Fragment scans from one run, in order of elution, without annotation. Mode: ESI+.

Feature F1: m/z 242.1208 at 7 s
106.0694:245 110.1066:215 123.0810:295 157.1257:82 160.1061:180 169.1506:236 182.1536:534 197.0990:82 200.2232:189 206.0101:180 214.2560:159 222.7793:215 224.0941:999 225.2238:260

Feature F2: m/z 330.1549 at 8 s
145.0420:281 186.0054:999 211.1091:161 244.9919:135 254.1365:141 255.1694:148 258.2795:235 268.1794:149 284.1982:264 288.9409:206 311.2807:283 312.2899:540 313.1175:367 323.6806:131

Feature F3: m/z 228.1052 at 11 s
98.9546:133 140.9647:159 145.1885:118 167.1905:81 170.0321:114 175.1483:66 181.8533:91 187.2126:161 198.2228:38 200.0340:280 200.9935:61 210.1296:650 211.2185:999

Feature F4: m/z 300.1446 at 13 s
106.0743:223 136.9595:125 157.0543:124 168.1159:258 180.1144:288 215.0646:254 231.8851:137 240.1678:127 242.1346:139 255.0870:149 271.2405:128 281.2679:166 282.3018:999 283.2733:936

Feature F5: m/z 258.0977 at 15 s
59.0020:120 106.0468:108 157.9792:101 170.0540:127 173.0492:129 184.1677:135 198.1100:172 201.1660:104 207.2646:233 212.9494:186 215.1306:169 239.1773:149 240.3002:950 241.0896:999

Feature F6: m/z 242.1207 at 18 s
127.1056:96 136.1479:55 149.1140:82 156.8884:79 159.0740:61 172.0680:43 177.1540:41 182.0712:524 189.1086:140 196.2118:204 199.2320:24 200.0411:252 224.1348:999 225.2097:235

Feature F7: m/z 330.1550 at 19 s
123.1095:127 137.0667:135 145.0788:225 186.1071:999 211.0400:200 244.8403:140 254.2135:120 257.1061:112 270.1001:147 272.1511:143 289.1608:152 311.2542:369 312.0548:343 313.2240:287

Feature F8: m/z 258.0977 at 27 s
154.1876:88 159.0280:38 168.1880:62 171.0083:97 183.2021:130 186.2052:135 198.1283:305 200.2486:40 216.1656:112 216.9234:44 223.2068:159 239.2164:191 240.2504:302 241.1981:999

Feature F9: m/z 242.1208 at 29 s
88.0993:172 128.9939:121 156.1505:94 156.9384:123 162.9294:101 164.1859:256 180.0741:232 182.0619:999 195.0991:278 196.2131:324 199.1300:229 200.1012:159 206.2590:160 225.1552:165

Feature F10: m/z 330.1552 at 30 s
145.1482:330 186.0799:778 187.1544:146 247.9829:227 254.1218:370 255.1067:335 258.1151:149 270.2045:277 272.1225:513 288.9922:327 294.0593:286 311.3102:694 312.1958:999 313.2406:648

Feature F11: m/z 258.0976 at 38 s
100.1159:69 143.0934:95 172.9960:135 185.9243:669 186.8490:170 191.9633:89 200.0208:189 212.0771:258 213.2659:135 216.2166:342 226.1508:180 239.2736:567 240.1994:236 241.1718:999

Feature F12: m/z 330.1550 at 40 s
145.1250:278 186.0846:999 189.9997:157 210.1300:182 211.0383:184 258.0082:362 270.9856:251 272.1404:452 287.1390:241 288.9077:254 295.1014:236 311.3086:321 312.2221:566 313.0902:435

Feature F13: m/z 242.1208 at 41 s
99.0341:233 122.1065:52 156.9804:119 166.0383:46 180.2201:79 182.1431:999 183.9414:117 200.1989:51 201.1777:93 205.2223:331 214.1180:231 223.2567:110 224.2017:670 225.1279:267

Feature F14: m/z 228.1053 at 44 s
152.9040:42 155.0507:46 169.0733:285 170.1502:438 186.0894:32 187.0004:154 193.1179:122 202.8336:45 210.1357:999 211.1859:402

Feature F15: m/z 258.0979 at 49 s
129.1416:163 153.0941:138 155.1641:110 168.1501:156 186.2133:853 190.1600:221 197.0830:265 199.9343:127 202.1817:331 212.1749:253 213.2616:178 226.1011:158 235.0219:420 241.2359:999

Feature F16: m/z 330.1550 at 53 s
186.1616:999 244.9671:105 247.2880:145 248.0711:445 248.9592:353 251.2625:216 252.0959:225 255.1027:191 256.2242:131 258.1045:183 269.2844:118 289.1436:233 312.3173:447 313.2200:392

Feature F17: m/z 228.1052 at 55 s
111.0437:158 117.9249:110 130.1131:51 142.1260:43 145.9786:144 158.0793:147 210.1740:999 211.1953:821

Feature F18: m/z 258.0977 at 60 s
105.9161:347 171.0018:107 172.1673:236 173.0040:106 186.1211:597 197.1527:152 198.1633:136 212.1699:249 213.2106:349 213.9282:107 217.1545:125 222.0708:281 240.2785:955 241.2282:999

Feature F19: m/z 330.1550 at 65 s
186.1143:336 187.1681:48 240.1199:58 247.9613:89 252.0939:46 255.2271:47 256.0610:47 258.0588:70 269.9942:48 272.2439:177 288.9595:45 312.3292:217 313.1425:200 330.1567:999

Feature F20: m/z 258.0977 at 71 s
128.0722:27 168.0853:117 171.1613:41 173.1286:150 174.0527:32 182.1490:43 186.0591:472 190.2076:159 196.8926:54 198.2466:36 214.0738:45 226.0631:134 240.2020:999 241.1262:788

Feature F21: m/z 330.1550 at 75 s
73.0095:112 145.0929:111 186.0264:999 215.2312:139 244.9442:295 248.0378:131 252.1245:165 258.2617:127 269.1437:204 272.2725:191 287.9165:113 311.2238:392 312.1873:511 313.2682:276

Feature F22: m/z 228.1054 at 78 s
155.1476:597 164.1604:51 167.1732:137 168.2175:587 169.0194:266 170.2095:164 182.2084:657 186.0822:133 192.1361:61 193.2061:524 210.2645:465 211.1078:999

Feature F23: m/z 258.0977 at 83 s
101.0285:384 141.9361:488 168.1376:238 186.0052:410 200.1084:361 201.1734:282 211.2060:133 212.0466:170 215.2153:191 226.1354:202 230.2012:236 239.2496:812 240.0928:999 241.1697:729

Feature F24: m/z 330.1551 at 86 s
186.0595:999 187.0789:153 211.0773:171 244.9771:146 247.9783:210 253.1147:148 258.1116:264 270.2154:142 272.2084:233 284.3467:119 289.9472:116 311.2839:187 312.1407:599 313.0696:298

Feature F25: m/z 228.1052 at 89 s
123.1599:263 128.1106:127 142.1489:79 154.1084:122 156.0127:235 165.1265:246 167.1987:214 168.1858:368 168.9329:177 170.0345:481 184.0087:135 190.9994:92 210.2095:999

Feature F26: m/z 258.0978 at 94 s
100.0637:44 186.1173:181 190.0419:79 198.1359:30 200.2235:273 216.2072:76 224.9635:154 225.9531:152 228.8763:206 234.8523:29 240.1315:388 241.1950:999

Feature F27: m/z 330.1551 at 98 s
145.1623:422 186.1135:999 245.0663:342 248.1884:670 252.0800:212 254.1067:488 257.9413:760 268.2628:232 270.0611:473 288.8937:282 295.2808:191 311.3359:621 312.2138:702 313.1617:448

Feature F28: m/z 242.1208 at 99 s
70.0140:71 113.0255:60 123.1636:105 135.1770:123 154.1837:102 177.2070:119 182.1129:999 183.2003:130 185.1054:120 196.1643:186 199.0542:98 200.1269:190 224.2619:875 225.1953:188

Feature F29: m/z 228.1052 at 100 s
99.1227:231 159.1953:62 164.9985:120 168.1873:337 174.0314:178 182.1980:61 184.1451:73 185.2390:41 187.1866:147 192.2257:156 193.2195:190 208.0337:113 210.2108:832 211.1868:999

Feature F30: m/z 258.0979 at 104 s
152.0834:159 153.1723:101 172.1590:67 173.1447:45 186.0525:138 206.1761:125 211.0000:55 215.0855:41 222.0206:82 229.2669:193 230.0946:207 234.9260:41 240.1739:876 241.1338:999

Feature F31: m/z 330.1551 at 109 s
145.1497:414 155.0510:214 186.0470:999 187.1779:312 244.9225:321 248.0302:634 255.3047:241 256.1827:232 258.2029:183 268.9761:268 272.0573:681 288.9486:344 312.0457:847 313.2109:478

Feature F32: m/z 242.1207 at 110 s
83.0524:93 123.0615:61 123.9973:53 128.1068:25 129.9117:32 136.1381:64 137.0760:53 169.1013:28 182.1142:999 182.9952:71 197.2465:51 199.9951:312 224.1700:386 225.2020:225

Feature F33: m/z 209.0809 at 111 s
139.0753:30 148.9974:999 167.0294:516 191.0600:942

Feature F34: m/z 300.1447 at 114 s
101.1004:116 106.0639:212 135.0389:126 143.0515:131 182.0266:191 215.0713:255 240.1650:259 241.2791:226 246.2708:151 251.1600:271 273.9792:115 282.0372:619 283.1672:999 291.1484:151

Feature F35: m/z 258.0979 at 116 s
109.0869:64 143.0327:80 155.1151:155 185.1847:76 186.2108:363 201.2122:58 215.0167:115 216.0285:136 217.2003:115 226.1931:299 239.1856:92 240.2223:999 241.1499:624 248.7716:71

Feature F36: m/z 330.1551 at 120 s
156.1452:160 186.1109:979 187.1851:151 195.1090:310 245.0790:265 247.1466:140 248.0610:562 253.1414:156 255.1068:132 258.1839:132 272.2366:291 295.2074:291 311.2711:165 313.2931:999

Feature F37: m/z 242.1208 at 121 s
88.1075:61 151.1776:147 162.1557:119 165.1931:113 169.1779:150 182.0566:815 183.1161:417 200.1467:280 201.0790:66 205.1281:176 207.1351:96 215.1834:75 224.2563:999 232.1677:257

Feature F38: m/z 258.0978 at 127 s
117.1459:94 169.1078:75 195.0255:78 198.9912:93 200.0980:141 212.1294:54 215.0553:159 216.8803:150 223.0131:181 226.2743:111 228.1177:110 239.2130:294 240.1873:639 241.1948:999

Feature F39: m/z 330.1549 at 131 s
145.1333:333 169.1181:194 186.1292:978 198.0415:188 229.2419:229 254.0837:234 268.2353:190 270.0731:277 272.1157:281 287.8515:261 288.8818:239 311.2682:578 312.1830:999 313.1813:582

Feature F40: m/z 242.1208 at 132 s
121.1171:112 149.0960:76 182.1363:711 183.2099:259 184.0829:121 191.1166:78 195.1862:251 197.1818:150 211.0618:117 212.0149:139 214.2062:300 223.2210:122 224.1899:999 225.2683:401

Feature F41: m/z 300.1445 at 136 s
147.0487:40 168.0026:50 171.1096:23 180.0445:77 182.9775:26 195.8918:29 240.2608:31 241.1888:32 242.2466:51 243.1688:31 258.9797:65 281.3110:30 282.1900:240 283.2065:999

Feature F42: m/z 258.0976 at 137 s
104.1066:202 137.0612:83 143.0038:131 193.1122:76 197.1716:99 199.0662:176 200.1082:94 213.1985:115 214.2468:80 216.0414:176 223.2108:192 239.2690:119 240.2642:999 241.0904:586

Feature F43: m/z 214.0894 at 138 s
57.9149:562 99.0394:695 124.1136:171 126.0913:816 136.1224:534 139.1635:296 154.1467:828 168.2095:520 169.0109:204 170.0357:886 171.8573:172 178.1737:688 179.1545:127 197.1392:999

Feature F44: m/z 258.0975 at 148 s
107.0938:96 173.1682:122 184.0874:137 186.0930:512 197.2083:136 198.1479:172 200.0719:166 215.1143:129 217.1424:118 223.0756:248 239.2632:404 240.2196:547 241.1875:999 242.1932:91

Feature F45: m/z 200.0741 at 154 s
123.1611:77 134.8773:86 140.0418:869 142.0786:46 145.9801:99 154.0891:196 158.9698:554 165.2042:52 168.1725:399 182.1689:999 183.0732:47 187.2364:76

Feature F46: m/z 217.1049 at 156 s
111.1348:195 129.0933:59 130.0056:36 139.0969:63 143.1141:73 149.0905:88 155.1753:999 173.1699:708 174.1083:110 175.0290:117 175.9697:225 189.2368:157 193.9682:62 199.1401:994

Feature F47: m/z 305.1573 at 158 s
80.9391:200 133.1477:132 171.1982:232 205.1773:148 209.0477:265 222.8849:138 245.0806:337 247.2342:299 258.8354:107 263.1352:116 273.2122:158 275.9416:112 287.2133:999 288.3097:123

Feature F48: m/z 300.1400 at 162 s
224.1370:23 242.2208:24 255.9205:27 258.3019:29 268.2241:28 282.3508:144 283.1643:999

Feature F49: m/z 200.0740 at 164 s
97.1216:72 106.1138:62 128.0641:60 136.9289:67 138.0808:44 139.1112:118 140.0023:443 154.1003:213 158.1311:36 159.0603:279 172.1438:80 181.1951:139 182.1584:999 183.1615:265

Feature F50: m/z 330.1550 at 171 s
79.0297:143 172.1732:117 186.0370:999 187.1275:178 211.0733:98 244.8677:135 247.9853:232 253.8386:270 258.1209:212 263.0840:193 269.2435:126 288.9546:309 312.1834:502 313.3256:376

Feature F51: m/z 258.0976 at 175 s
85.0008:148 131.0841:180 168.1080:557 170.1677:477 173.1310:213 183.2278:456 189.1925:289 197.1853:619 198.1224:746 215.9658:569 217.0043:145 223.0859:146 230.2104:212 241.2498:999

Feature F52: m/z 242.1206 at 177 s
127.1203:79 134.0989:119 155.0171:95 182.2162:999 184.0879:95 196.2296:427 197.1120:266 201.0570:236 210.1189:67 212.1469:95 214.2194:240 223.2228:187 224.2543:464 225.2414:182

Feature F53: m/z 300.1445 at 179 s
139.1152:68 166.1086:99 168.2038:194 177.0112:77 187.9880:72 215.0789:112 232.2693:154 240.1188:187 254.0632:103 256.0004:58 269.2984:98 281.1758:171 282.2038:775 283.2780:999

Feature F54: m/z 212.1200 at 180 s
100.1261:69 111.1530:48 116.0133:129 166.1622:111 168.1407:40 170.1318:154 177.0493:105 194.1725:999

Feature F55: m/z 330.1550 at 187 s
145.1330:156 185.9269:543 248.1156:474 248.9330:189 258.1491:368 267.7234:200 269.1218:173 270.1604:407 272.1311:224 284.2251:150 286.2249:182 291.8689:139 312.3837:574 313.2620:999

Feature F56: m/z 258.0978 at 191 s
82.0769:262 106.1046:334 139.9671:205 168.2007:155 171.1638:157 172.1936:255 198.0686:433 214.9211:324 216.9656:380 226.1327:889 227.2375:327 238.2996:249 240.0840:714 241.2419:999

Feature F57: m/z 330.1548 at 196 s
145.1440:199 186.0905:999 229.1461:209 245.1014:375 248.0726:603 253.1223:156 254.0405:164 270.2634:375 272.1364:467 288.9113:205 297.1134:196 311.1118:159 312.2685:560 313.2446:184

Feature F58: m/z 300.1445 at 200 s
106.1423:171 155.1587:304 168.2108:213 187.1582:154 197.0308:169 214.8300:212 226.1843:406 241.8730:127 249.2558:269 256.2623:296 263.9419:126 268.1882:129 282.2265:757 283.1550:999

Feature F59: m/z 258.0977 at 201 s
126.0489:242 141.0512:105 144.1908:78 160.1990:129 168.8522:122 189.0063:106 197.0844:173 198.1342:77 215.0220:181 216.9554:266 222.2314:141 240.0942:999 241.2369:781 249.1991:65

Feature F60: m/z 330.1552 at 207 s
145.1484:302 186.1385:999 245.0508:169 247.9759:529 252.1061:154 254.1249:195 258.2765:335 270.0584:241 289.0201:267 294.1849:165 297.3640:201 311.2690:276 312.1630:452 313.2448:699

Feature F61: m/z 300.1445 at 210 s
88.0205:137 106.0357:122 138.1819:140 143.0773:128 158.1676:172 168.0107:573 195.1458:999 196.2115:679 200.0216:371 254.0805:722 263.1591:127 271.2480:163 282.1689:631 283.1106:902

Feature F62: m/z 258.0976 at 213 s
118.0452:59 123.0213:39 142.1612:70 162.8577:39 182.0344:268 185.9023:453 201.2346:86 211.0936:339 212.2437:59 213.2632:93 214.0847:90 216.9491:188 240.1754:999 241.2238:395

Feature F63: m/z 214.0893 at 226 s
97.0178:191 100.0613:55 110.1073:201 135.0250:56 139.1078:207 140.1747:85 142.1575:150 153.1726:252 154.1979:78 156.1653:357 169.0907:104 172.8799:108 196.1092:999 197.2457:129

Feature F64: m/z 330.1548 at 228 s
128.9436:267 185.0639:240 186.0924:999 245.0218:261 248.0439:407 268.2326:304 270.1026:333 272.1993:739 288.0944:235 289.2266:359 311.3141:277 312.1412:614 313.2330:895 320.2659:233

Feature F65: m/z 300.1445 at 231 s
106.0724:162 108.9770:112 161.0393:247 178.1067:181 199.1805:266 220.2079:89 237.9650:375 239.9678:284 256.3005:260 258.9948:260 264.3073:94 281.8116:989 283.2895:999 292.2895:424

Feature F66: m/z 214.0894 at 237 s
111.1406:228 146.0482:110 158.1571:402 166.0773:66 173.0485:62 178.0934:367 196.2270:758 197.1218:999

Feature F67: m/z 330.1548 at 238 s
145.0569:208 186.0086:999 211.0117:239 247.8432:437 267.1432:166 268.2885:432 269.7767:308 271.0599:256 284.3543:258 295.1551:183 311.2859:915 312.2552:625 313.2647:399 321.9810:244

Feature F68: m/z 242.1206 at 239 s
95.0387:393 106.1178:139 170.0554:208 171.9784:310 183.1559:531 184.0806:243 184.8711:140 185.9987:189 196.1911:704 199.0037:180 210.1663:185 214.2320:195 224.0751:999 225.1559:224

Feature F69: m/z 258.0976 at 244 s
159.1625:171 179.1794:140 186.2289:60 198.1292:290 200.1667:127 212.1722:200 213.0674:227 216.2036:99 216.9645:837 220.0150:72 222.2762:159 239.1531:443 240.0790:546 241.1968:999

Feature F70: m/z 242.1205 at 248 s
123.1256:74 142.0673:184 154.1114:71 181.1371:103 182.1767:999 183.2039:127 196.1826:241 199.9600:124 201.0034:78 214.2457:139 223.0387:181 224.2156:556 225.1334:266 226.0616:159

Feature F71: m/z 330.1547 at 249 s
145.0592:384 186.0803:684 211.1195:298 258.2972:181 269.9723:853 270.8923:318 273.0068:431 288.9929:312 294.1270:319 295.1783:270 302.2796:204 311.3137:392 312.2873:999 313.1625:647

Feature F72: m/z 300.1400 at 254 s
150.1076:64 154.1153:102 188.1960:136 214.9361:50 224.0959:71 239.9841:223 241.0966:301 253.2609:46 256.9762:185 265.1522:153 269.8462:97 281.2410:157 282.2451:470 283.1888:999

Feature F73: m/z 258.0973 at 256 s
83.0984:79 146.1602:73 168.1046:43 173.1475:72 183.8322:115 185.9459:286 197.1575:63 198.1299:230 200.1595:49 216.9726:632 221.9954:90 239.2593:192 240.1577:292 241.2298:999

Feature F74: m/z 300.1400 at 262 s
97.1317:26 147.1222:36 200.2333:71 210.0602:19 222.0273:39 241.2258:87 242.3053:56 254.1494:35 255.0334:60 257.2464:20 270.0390:22 282.1153:118 283.1786:296 300.1416:999

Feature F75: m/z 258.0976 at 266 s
104.1143:210 168.1444:169 190.1846:181 200.0230:285 202.1908:212 216.1173:147 216.9263:591 218.1904:239 229.0392:319 230.1815:276 234.9422:143 239.2480:419 240.2344:999 241.2590:741

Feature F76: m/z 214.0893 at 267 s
81.1001:183 90.0787:117 99.1002:54 133.0599:165 136.0676:57 155.2010:545 157.1846:999 168.1018:606 170.1701:107 184.1062:53 194.0418:155 196.0361:792 197.2358:323

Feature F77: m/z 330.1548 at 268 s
145.1259:341 164.9593:140 168.1932:159 186.1389:999 220.2555:132 252.1783:195 254.0084:344 255.1791:170 257.0339:163 272.0746:595 288.7766:134 311.2165:328 312.2411:310 313.1631:722

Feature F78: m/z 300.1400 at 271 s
101.0844:81 106.0462:114 142.9380:80 179.1403:154 185.2392:196 212.9318:92 216.2192:152 225.1904:141 241.2070:152 254.2857:250 268.2788:146 282.1577:999 283.2313:251 283.9431:88

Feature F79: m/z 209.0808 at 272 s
149.0046:999 166.9797:420 189.9745:32 191.0454:766

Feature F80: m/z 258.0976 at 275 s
93.0821:90 104.1062:164 112.1514:96 186.2055:95 198.0556:361 201.0538:112 215.1538:310 223.1904:171 226.1693:185 230.0103:182 234.9990:169 239.2457:382 240.1954:672 241.1417:999

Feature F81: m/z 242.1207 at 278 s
123.0320:161 130.1292:134 139.1632:180 148.1161:127 182.2223:999 183.2139:182 195.1603:141 196.2176:214 197.2438:217 199.0949:187 201.0152:466 223.2419:266 224.1002:593 225.2491:358

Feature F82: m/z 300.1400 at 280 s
80.9771:71 106.0890:142 141.1302:97 148.9949:105 171.1919:130 174.1337:226 211.0376:74 214.8218:186 225.0739:71 256.1719:119 265.0779:229 272.2058:158 282.2093:745 283.2941:999

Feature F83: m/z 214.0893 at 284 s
56.9245:65 99.0529:87 157.1671:572 158.1233:614 168.0621:277 172.9912:327 179.1238:465 184.2207:286 196.1527:551 197.1938:999 199.1842:355

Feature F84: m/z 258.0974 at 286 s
130.0314:111 156.8824:54 176.1880:91 182.1055:71 185.0322:137 196.0553:102 198.1371:203 199.9261:141 212.2054:263 215.0367:132 217.0459:556 230.2620:88 239.7819:999 241.2033:819

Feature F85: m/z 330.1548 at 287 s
186.1117:270 187.1894:90 248.1368:141 254.0244:250 256.1324:78 257.2046:78 266.2051:109 270.1218:87 272.1711:110 289.0801:129 311.3217:297 312.2328:448 313.1473:164 330.1579:999

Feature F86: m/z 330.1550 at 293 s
185.0645:375 186.0730:495 213.1970:389 230.9369:367 248.1500:343 249.0501:445 253.9154:379 255.2026:456 268.2339:369 270.2714:726 271.9793:368 311.1943:885 312.1275:695 313.1536:999

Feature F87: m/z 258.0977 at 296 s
170.0661:92 176.0104:154 197.0160:156 200.0206:143 202.2104:98 211.9807:104 213.9486:262 216.1300:297 216.9302:999 229.2520:245 232.8714:78 239.1839:352 240.1762:701 241.1690:589

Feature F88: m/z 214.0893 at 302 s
98.1311:71 99.1039:80 111.1512:102 149.1624:89 154.1981:185 158.1545:244 166.1951:50 168.2078:265 169.1967:46 172.9732:64 179.1194:170 185.2317:359 196.1552:999

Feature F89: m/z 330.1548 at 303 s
145.1467:401 186.0836:999 187.0250:222 244.9468:287 248.1651:427 254.0860:423 268.3168:568 270.1477:467 271.2185:220 272.2850:470 288.8390:240 294.1832:351 312.3279:996 313.2859:455

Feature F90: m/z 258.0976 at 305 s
83.0975:205 128.1112:82 175.1488:210 186.2003:270 201.2347:65 212.2384:143 214.0487:275 214.9435:187 216.0593:66 216.8490:399 223.1456:157 225.2536:352 240.1774:999 241.1205:739

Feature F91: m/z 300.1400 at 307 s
81.0010:188 105.0631:136 106.1293:56 121.0576:100 149.0235:301 166.1491:103 167.9964:250 189.2218:168 199.1092:183 240.0941:782 241.0952:232 258.0722:86 265.2044:637 283.1014:999

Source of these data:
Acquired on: LTQ Velos ETD
Run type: blank
Method: LC-MS/MS lipidomics positive mode
Data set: Undiagnosed Disease Network Study Results, Plasma lipidomics and metabolomics
